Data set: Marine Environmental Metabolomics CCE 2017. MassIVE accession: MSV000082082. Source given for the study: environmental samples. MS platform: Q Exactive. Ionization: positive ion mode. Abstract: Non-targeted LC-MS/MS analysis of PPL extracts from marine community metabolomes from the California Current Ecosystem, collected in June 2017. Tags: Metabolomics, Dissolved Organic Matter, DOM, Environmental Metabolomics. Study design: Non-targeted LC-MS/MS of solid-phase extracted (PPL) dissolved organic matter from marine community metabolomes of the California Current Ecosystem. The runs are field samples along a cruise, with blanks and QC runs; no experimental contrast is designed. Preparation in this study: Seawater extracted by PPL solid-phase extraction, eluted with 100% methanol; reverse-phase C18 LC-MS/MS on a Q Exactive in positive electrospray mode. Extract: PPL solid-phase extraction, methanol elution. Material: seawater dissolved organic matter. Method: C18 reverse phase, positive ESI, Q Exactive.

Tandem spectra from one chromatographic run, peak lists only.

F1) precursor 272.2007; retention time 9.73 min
mz	Relative
158.096	0.01
172.112	0.02
174.128	0.23
197.133	0.02
199.136	0.14
200.143	0.02
214.159	0.30
215.167	0.07
254.247	0.01
272.201	1.00

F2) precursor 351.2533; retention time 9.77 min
mz	Relative
81.070	0.32
93.070	0.39
95.086	0.40
105.070	0.36
107.086	0.31
119.086	0.43
121.101	0.55
133.101	0.39
135.117	0.37
145.101	0.28
147.117	0.41
159.117	0.38
161.133	0.76
173.133	0.30
175.148	0.53
241.195	0.78
259.205	1.00
351.253	0.79

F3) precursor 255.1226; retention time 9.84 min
mz	Relative
87.044	0.11
111.044	0.07
115.039	0.72
121.101	0.05
131.086	0.05
137.096	0.05
139.039	0.09
149.096	0.16
159.081	0.10
161.097	0.05
167.034	0.47
177.091	0.33
179.107	0.12
195.102	0.52
205.086	0.21
223.097	1.00
237.111	0.06
255.120	0.05

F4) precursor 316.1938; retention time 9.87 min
mz	Relative
85.065	0.03
93.070	0.03
95.086	0.02
102.091	0.06
107.086	0.02
113.042	0.05
127.058	0.10
135.117	0.10
157.105	0.06
169.105	1.00
181.123	0.03
186.131	0.26
187.115	0.03
197.100	0.03
215.110	0.92
232.137	0.41
270.188	0.10
316.198	0.04

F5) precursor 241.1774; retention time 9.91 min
mz	Relative
75.084	0.03
81.070	0.03
83.086	0.03
95.085	0.06
97.101	0.04
105.070	0.04
107.086	0.07
109.102	0.04
121.101	0.05
137.096	0.04
149.096	0.05
157.101	0.04
163.149	0.04
171.119	0.04
241.178	1.00

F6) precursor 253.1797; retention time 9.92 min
mz	Relative
95.049	0.04
97.029	0.08
99.044	0.03
109.101	0.03
123.044	0.07
141.055	0.41
151.112	0.04
179.107	0.19
197.117	1.00
253.179	0.14

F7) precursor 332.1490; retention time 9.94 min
mz	Relative
91.054	0.05
95.086	0.03
105.034	0.04
105.070	0.03
149.060	1.00
149.096	0.03
188.833	0.02
240.270	0.03
297.180	0.03
314.182	0.03
315.196	0.03

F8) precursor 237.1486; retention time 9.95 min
mz	Relative
81.070	0.05
95.086	0.06
105.070	0.04
107.086	0.11
121.101	0.11
123.080	0.08
127.075	0.09
135.081	0.09
149.096	0.05
153.091	0.23
159.117	0.11
172.978	0.14
173.133	0.16
177.164	0.05
191.143	0.10
209.154	0.13
219.139	0.21
237.148	1.00

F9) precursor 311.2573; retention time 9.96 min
mz	Relative
79.054	0.09
81.070	0.29
83.086	0.25
93.070	0.14
95.086	0.31
97.101	0.17
107.086	0.14
109.101	0.17
113.060	0.05
121.101	0.26
123.117	0.04
135.117	0.11
142.939	0.10
149.133	0.05
163.148	0.05
219.212	0.04
237.221	0.04
311.257	1.00

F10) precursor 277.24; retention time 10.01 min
mz	Relative
89.060	0.03
147.044	0.74
165.055	1.00
203.107	0.21
221.118	0.48
259.170	0.06

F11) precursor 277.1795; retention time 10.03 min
mz	Relative
107.086	0.03
119.086	0.03
121.101	0.03
147.044	0.73
165.055	1.00
203.107	0.21
221.118	0.50
259.169	0.08
277.179	0.08

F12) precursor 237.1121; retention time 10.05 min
mz	Relative
83.049	0.07
95.085	0.12
107.085	0.14
111.044	0.27
111.081	0.14
121.101	0.12
149.097	0.07
153.055	0.48
163.039	0.15
163.112	0.07
172.977	0.12
181.050	0.68
191.107	0.32
195.102	0.14
209.118	1.00
219.102	0.16
219.139	0.12
237.110	0.61

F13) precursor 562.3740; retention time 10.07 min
mz	Relative
86.097	0.04
104.107	1.00
132.102	0.22
178.107	0.06
562.376	0.77

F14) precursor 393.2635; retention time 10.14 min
mz	Relative
95.086	0.03
97.065	0.10
109.101	0.32
113.060	0.07
125.096	0.05
137.096	1.00
147.117	0.03
153.091	0.36
155.107	0.11
165.128	0.08
183.138	0.33
193.122	0.16
211.133	0.23
239.164	0.03
393.262	0.11

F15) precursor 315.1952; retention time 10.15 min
mz	Relative
81.070	0.04
93.070	0.07
95.086	0.07
109.101	0.09
145.101	0.07
157.102	0.06
173.133	0.14
187.112	0.36
195.117	0.07
197.132	0.06
199.112	0.06
213.128	0.07
229.195	0.76
241.122	0.07
251.179	0.07
269.190	0.11
297.184	0.68
315.194	1.00

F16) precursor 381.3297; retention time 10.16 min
mz	Relative
81.070	0.01
95.016	0.01
113.016	0.01
119.086	0.01
129.048	0.14
131.027	0.02
145.043	0.19
147.022	0.01
147.115	0.01
157.101	0.01
340.197	0.01
345.273	0.01
347.289	0.03
363.320	0.07
365.300	0.04
381.330	1.00

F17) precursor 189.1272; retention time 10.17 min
mz	Relative
89.943	0.01
105.070	0.02
119.086	0.20
120.965	0.01
121.973	0.01
133.101	0.02
143.086	0.01
145.102	0.03
147.080	0.01
147.117	0.03
156.094	0.06
159.117	0.01
161.133	0.01
171.117	0.18
189.127	1.00

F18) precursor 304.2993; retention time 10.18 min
mz	Relative
80.050	0.01
91.054	0.44
212.237	0.25
304.300	1.00

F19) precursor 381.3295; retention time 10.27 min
mz	Relative
113.016	0.01
129.048	0.15
131.027	0.03
133.101	0.01
145.043	0.18
147.022	0.01
197.909	0.01
268.295	0.01
317.058	0.01
347.288	0.03
363.319	0.06
365.299	0.03
381.330	1.00

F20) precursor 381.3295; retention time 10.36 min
mz	Relative
81.070	0.01
95.016	0.01
113.017	0.01
121.101	0.01
129.048	0.14
131.027	0.03
135.081	0.01
145.043	0.19
147.022	0.01
174.129	0.04
277.179	0.01
303.233	0.01
321.244	0.01
347.289	0.03
363.319	0.07
365.298	0.04
381.330	1.00

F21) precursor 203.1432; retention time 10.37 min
mz	Relative
119.086	0.03
143.085	0.01
145.101	0.01
155.085	0.01
156.093	0.01
157.101	0.06
159.117	0.01
161.096	0.01
161.132	0.03
170.109	0.14
185.132	0.33
203.143	1.00

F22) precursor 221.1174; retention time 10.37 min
mz	Relative
133.101	0.04
137.060	0.12
161.096	1.00
165.055	0.78
175.112	0.30
179.107	0.67
193.123	0.06
203.107	0.27
221.117	0.73

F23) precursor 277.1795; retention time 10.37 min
mz	Relative
93.070	0.05
109.101	0.04
119.086	0.04
121.101	0.04
137.060	0.04
147.044	0.09
161.096	1.00
163.076	0.10
165.055	0.36
175.112	0.29
179.107	0.09
203.107	0.65
219.139	0.05
221.118	0.57
235.170	0.05
236.173	0.15
259.170	0.04
277.179	0.25

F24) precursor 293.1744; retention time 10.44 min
mz	Relative
111.044	0.09
125.060	0.02
135.044	0.02
139.039	0.02
149.096	0.02
153.055	0.13
163.039	0.05
163.112	0.03
181.050	0.32
191.107	0.10
195.102	0.04
209.118	0.39
219.102	0.09
237.112	1.00
251.129	0.03
293.175	0.54

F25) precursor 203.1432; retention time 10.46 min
mz	Relative
105.070	0.01
111.968	0.04
119.086	0.03
129.979	0.02
133.101	0.03
143.086	0.01
145.101	0.02
147.117	0.01
155.085	0.01
156.094	0.01
157.101	0.06
159.117	0.02
161.096	0.02
161.133	0.02
170.109	0.11
175.112	0.01
185.133	0.28
203.143	1.00

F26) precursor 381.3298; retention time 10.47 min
mz	Relative
81.070	0.01
95.016	0.01
95.086	0.01
107.086	0.01
109.065	0.01
113.016	0.01
129.048	0.14
131.027	0.03
145.043	0.20
147.022	0.01
321.205	0.01
345.273	0.01
347.289	0.03
363.319	0.08
365.300	0.03
381.330	1.00

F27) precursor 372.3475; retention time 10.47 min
mz	Relative
81.070	0.57
83.086	0.77
90.977	0.27
95.086	0.73
97.101	1.00
109.102	0.40
111.117	0.62
121.101	0.28
123.117	0.26
125.132	0.26
135.117	0.22
149.132	0.21
161.133	0.21
301.289	0.38
319.299	0.46
336.324	0.21
354.338	0.37
355.324	0.33

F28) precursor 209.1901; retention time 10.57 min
mz	Relative
81.070	0.02
83.049	0.09
93.070	0.03
95.086	0.04
97.065	0.03
107.085	0.02
109.101	0.04
111.080	0.05
117.960	0.03
121.101	0.04
125.096	0.11
135.117	0.02
135.970	0.02
139.112	0.05
150.067	0.03
153.128	0.03
191.180	0.02
209.190	1.00

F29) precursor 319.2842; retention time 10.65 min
mz	Relative
83.086	0.20
85.101	0.60
89.060	1.00
95.085	0.04
101.096	0.03
109.102	0.05
111.025	0.03
117.091	0.05
121.101	0.03
125.133	0.07
133.086	0.20
145.101	0.04
151.097	0.53
161.133	0.03
170.014	0.03
171.117	0.04
185.190	0.14
243.233	0.05

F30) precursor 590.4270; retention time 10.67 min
mz	Relative
85.101	0.22
87.044	0.18
89.060	1.00
121.065	0.30
126.022	0.05
133.086	0.88
135.082	0.06
147.081	0.16
149.096	0.08
165.091	0.20
177.113	0.31
247.205	0.18
291.232	0.60
308.202	0.05
370.905	0.06
447.256	0.06
447.346	0.07
573.400	0.21

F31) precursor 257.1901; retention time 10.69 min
mz	Relative
95.086	0.16
105.070	0.23
123.081	0.22
125.097	0.15
131.086	0.50
133.101	0.46
135.117	0.39
145.101	0.33
157.102	0.12
159.117	0.20
161.133	0.17
171.118	0.17
173.133	1.00
187.112	0.18
201.128	0.23
215.180	0.24
229.196	0.12
257.191	0.74

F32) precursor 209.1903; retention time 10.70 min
mz	Relative
81.070	0.05
83.049	0.02
85.101	0.24
93.070	0.05
95.086	0.51
97.065	0.03
97.101	0.04
107.086	0.12
109.101	0.05
111.081	0.16
113.096	0.25
121.101	0.06
125.096	0.04
135.117	0.02
139.112	0.06
167.144	0.03
191.180	0.04
209.190	1.00

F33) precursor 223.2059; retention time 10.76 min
mz	Relative
81.070	0.04
83.049	0.06
83.086	0.05
93.070	0.02
95.086	0.05
97.065	0.05
107.086	0.03
109.101	0.02
111.081	0.10
121.101	0.03
125.096	0.06
135.117	0.03
139.112	0.25
153.128	0.14
158.973	0.03
167.144	0.04
205.195	0.02
223.206	1.00

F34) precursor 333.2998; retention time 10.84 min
mz	Relative
85.101	0.89
89.060	1.00
93.070	0.02
95.086	0.03
99.117	0.03
104.968	0.09
107.071	0.04
119.086	0.03
122.979	0.08
131.087	0.02
133.086	0.22
151.097	0.66
189.091	0.03
233.154	0.10
322.970	0.02
329.264	0.02

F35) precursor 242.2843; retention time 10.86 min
mz	Relative
85.101	0.13
88.076	0.01
95.086	0.01
131.975	0.01
242.285	1.00

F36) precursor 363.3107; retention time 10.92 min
mz	Relative
89.060	0.13
90.977	0.12
95.049	0.04
153.070	0.03
158.964	0.06
233.036	0.04
251.047	1.00

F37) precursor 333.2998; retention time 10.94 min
mz	Relative
83.086	0.02
85.101	0.33
89.060	1.00
104.968	0.03
107.070	0.03
133.086	0.17
151.097	0.49
161.099	0.07
203.110	0.08
221.121	0.11

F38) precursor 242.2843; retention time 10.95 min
mz	Relative
85.101	0.15
127.884	0.01
242.285	1.00

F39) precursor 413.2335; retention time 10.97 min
mz	Relative
129.970	0.03
188.984	0.18
242.095	0.36
301.108	0.57
413.234	1.00

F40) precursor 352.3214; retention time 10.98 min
mz	Relative
81.070	0.89
83.086	0.15
93.070	0.08
95.086	0.92
97.101	0.14
107.086	0.08
109.101	0.57
121.101	0.11
123.117	0.38
135.117	0.08
137.133	0.17
141.128	0.15
161.133	0.14
179.143	0.07
195.175	0.08
317.284	0.16
335.295	1.00
352.323	0.22

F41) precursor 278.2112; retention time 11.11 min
mz	Relative
151.063	0.26
166.087	0.67
278.212	1.00

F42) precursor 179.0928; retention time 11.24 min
mz	Relative
95.061	0.20
96.056	0.03
110.072	0.03
120.056	0.06
137.082	1.00
161.083	0.03
179.093	0.16

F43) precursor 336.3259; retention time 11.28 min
mz	Relative
81.070	0.78
83.086	0.49
95.086	1.00
97.101	0.57
100.076	0.10
107.086	0.20
109.101	0.55
111.117	0.24
114.091	0.17
119.085	0.19
121.101	0.26
123.117	0.38
133.102	0.25
135.117	0.33
149.133	0.11
301.288	0.40
319.299	0.83
336.328	0.37

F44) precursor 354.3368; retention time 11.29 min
mz	Relative
81.070	0.71
83.086	0.77
95.086	0.79
97.101	1.00
109.101	0.46
111.117	0.44
121.102	0.26
123.117	0.25
125.133	0.16
133.101	0.17
135.117	0.18
147.117	0.16
149.133	0.18
161.133	0.19
175.148	0.20
301.289	0.28
319.300	0.53
336.326	0.19

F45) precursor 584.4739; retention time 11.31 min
mz	Relative
85.101	0.17
87.044	0.04
89.060	1.00
97.101	0.06
117.091	0.05
133.086	0.61
177.113	0.18
205.886	0.03
221.138	0.04
244.734	0.03
249.032	0.03
266.825	0.03
285.279	0.06
567.449	0.07

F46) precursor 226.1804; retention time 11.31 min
mz	Relative
79.055	0.23
81.070	0.87
83.086	0.17
93.070	0.38
95.086	0.82
107.086	0.65
109.101	0.17
114.956	0.17
117.980	0.45
121.101	0.27
131.086	0.52
149.133	0.28
161.970	0.49
163.148	0.35
173.133	1.00
191.143	0.27
209.154	0.26
226.181	0.38

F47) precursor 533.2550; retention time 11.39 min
mz	Relative
471.184	0.02
471.254	0.04
486.204	0.03
487.252	0.05
500.221	0.14
505.261	0.05
515.245	0.90
533.255	1.00

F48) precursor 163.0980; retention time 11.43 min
mz	Relative
81.045	0.39
82.053	0.42
95.061	0.14
97.076	0.09
98.071	0.08
120.056	0.04
121.076	0.03
122.072	1.00
123.079	0.35
136.087	0.32
140.082	0.25
163.098	0.86

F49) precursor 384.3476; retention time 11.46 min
mz	Relative
81.070	0.17
83.086	0.30
85.101	0.09
95.086	0.24
97.101	0.40
100.076	0.09
107.086	0.10
109.102	0.15
111.081	0.09
111.117	0.18
114.091	0.11
121.101	0.15
123.117	0.10
135.117	0.21
149.133	0.11
303.304	0.22
321.316	0.34
338.342	1.00

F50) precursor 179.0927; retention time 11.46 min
mz	Relative
95.060	0.22
96.056	0.03
110.071	0.04
120.056	0.08
137.082	1.00
161.082	0.03
179.093	0.19

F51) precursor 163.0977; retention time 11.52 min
mz	Relative
79.029	0.03
81.045	0.38
82.053	0.34
95.060	0.11
97.076	0.05
98.071	0.08
121.076	0.03
122.071	1.00
123.079	0.35
136.087	0.33
140.082	0.28
163.098	0.86

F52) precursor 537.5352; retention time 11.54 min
mz	Relative
281.295	0.31
282.279	1.00
299.305	0.18
537.536	0.07

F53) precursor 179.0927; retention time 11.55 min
mz	Relative
95.060	0.21
96.056	0.03
110.071	0.03
120.056	0.05
137.082	1.00
161.082	0.03
179.093	0.18

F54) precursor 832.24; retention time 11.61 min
mz	Relative
91.057	0.83
149.045	0.12
167.056	0.45
221.085	0.18
225.044	0.27
227.022	0.09
239.095	0.69
268.979	0.12
281.050	0.11
285.009	0.34
299.061	1.00
303.020	0.06
344.977	0.15
355.070	0.96
359.030	0.38
373.080	0.18
415.037	0.12
429.088	0.13

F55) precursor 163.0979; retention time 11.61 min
mz	Relative
79.029	0.02
81.045	0.38
82.053	0.35
95.060	0.11
97.076	0.08
98.071	0.05
99.055	0.02
121.076	0.03
122.071	1.00
123.079	0.42
136.087	0.30
140.082	0.33
163.098	0.98

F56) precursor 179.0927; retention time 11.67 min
mz	Relative
95.060	0.24
96.056	0.04
110.071	0.04
120.056	0.05
137.082	1.00
138.066	0.02
161.082	0.03
179.093	0.15

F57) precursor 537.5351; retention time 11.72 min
mz	Relative
281.295	0.32
282.279	1.00
299.305	0.23
537.536	0.08

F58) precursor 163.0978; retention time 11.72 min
mz	Relative
79.029	0.03
81.045	0.37
82.053	0.37
95.061	0.12
97.076	0.06
98.071	0.06
120.056	0.03
122.071	1.00
123.079	0.31
136.087	0.32
140.082	0.26
146.072	0.03
163.098	0.86

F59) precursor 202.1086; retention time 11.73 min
mz	Relative
79.029	0.03
93.045	0.05
119.060	0.02
120.056	0.15
121.064	0.03
132.970	0.02
134.071	0.03
161.082	1.00
179.093	0.16
202.109	0.17

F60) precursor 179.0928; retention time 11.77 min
mz	Relative
95.061	0.25
96.056	0.04
110.072	0.04
120.056	0.07
137.082	1.00
138.066	0.02
161.082	0.04
179.093	0.17

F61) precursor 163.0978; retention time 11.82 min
mz	Relative
79.029	0.04
81.045	0.41
82.053	0.37
95.060	0.11
97.076	0.06
98.071	0.06
120.056	0.03
121.076	0.04
122.071	1.00
123.079	0.31
136.087	0.30
140.082	0.24
163.098	0.81

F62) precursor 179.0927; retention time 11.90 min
mz	Relative
95.060	0.21
96.056	0.03
110.071	0.03
120.056	0.06
137.082	1.00
138.067	0.02
161.083	0.04
179.093	0.18

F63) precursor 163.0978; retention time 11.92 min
mz	Relative
79.029	0.05
81.045	0.37
82.053	0.34
95.060	0.10
97.076	0.05
98.071	0.06
99.055	0.02
120.056	0.03
121.076	0.04
122.071	1.00
123.079	0.35
136.087	0.35
140.082	0.24
163.098	0.95

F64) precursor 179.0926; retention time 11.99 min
mz	Relative
95.060	0.24
96.055	0.03
110.072	0.04
120.056	0.08
137.082	1.00
138.066	0.02
161.082	0.03
179.093	0.18

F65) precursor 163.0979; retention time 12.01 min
mz	Relative
79.029	0.04
81.045	0.38
82.053	0.35
95.060	0.12
97.076	0.05
98.071	0.07
120.056	0.03
121.076	0.03
122.071	1.00
123.079	0.32
136.087	0.40
140.082	0.25
146.072	0.03
163.098	0.85

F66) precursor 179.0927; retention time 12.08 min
mz	Relative
95.061	0.22
96.056	0.04
110.071	0.03
120.056	0.06
137.082	1.00
138.067	0.02
161.082	0.03
179.093	0.19

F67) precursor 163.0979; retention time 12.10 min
mz	Relative
79.029	0.05
81.045	0.35
82.053	0.36
95.060	0.14
97.076	0.07
98.072	0.05
105.045	0.02
120.056	0.03
121.076	0.03
122.071	1.00
123.079	0.32
136.087	0.35
140.082	0.21
146.072	0.03
163.098	0.85

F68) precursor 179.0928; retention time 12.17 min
mz	Relative
95.060	0.25
96.056	0.04
97.040	0.02
110.071	0.04
120.056	0.07
137.082	1.00
138.066	0.03
161.083	0.03
179.093	0.17

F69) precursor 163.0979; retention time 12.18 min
mz	Relative
79.029	0.05
81.045	0.34
82.053	0.43
95.061	0.11
97.076	0.05
98.071	0.06
121.076	0.03
122.071	1.00
123.079	0.32
136.087	0.34
140.082	0.24
163.098	0.86

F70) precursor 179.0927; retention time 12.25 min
mz	Relative
95.060	0.22
96.056	0.03
110.071	0.03
120.056	0.07
137.082	1.00
138.066	0.03
161.082	0.04
179.093	0.18

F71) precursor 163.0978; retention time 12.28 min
mz	Relative
79.029	0.03
81.045	0.33
82.053	0.34
95.060	0.10
97.076	0.06
98.071	0.05
120.056	0.04
121.076	0.03
122.071	1.00
123.079	0.33
136.087	0.35
140.082	0.23
163.098	0.78

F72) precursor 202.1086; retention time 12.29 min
mz	Relative
79.029	0.03
93.045	0.05
119.060	0.02
120.056	0.15
121.064	0.04
134.071	0.03
161.082	1.00
179.093	0.14
202.109	0.15

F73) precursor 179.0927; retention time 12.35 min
mz	Relative
95.060	0.27
96.056	0.04
110.071	0.04
120.056	0.07
137.082	1.00
138.067	0.03
161.082	0.04
179.093	0.16

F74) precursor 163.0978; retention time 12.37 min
mz	Relative
79.029	0.05
81.045	0.31
82.053	0.33
95.060	0.08
97.076	0.07
98.072	0.07
120.056	0.03
121.076	0.02
122.071	1.00
123.079	0.31
136.087	0.39
140.082	0.23
163.098	0.87
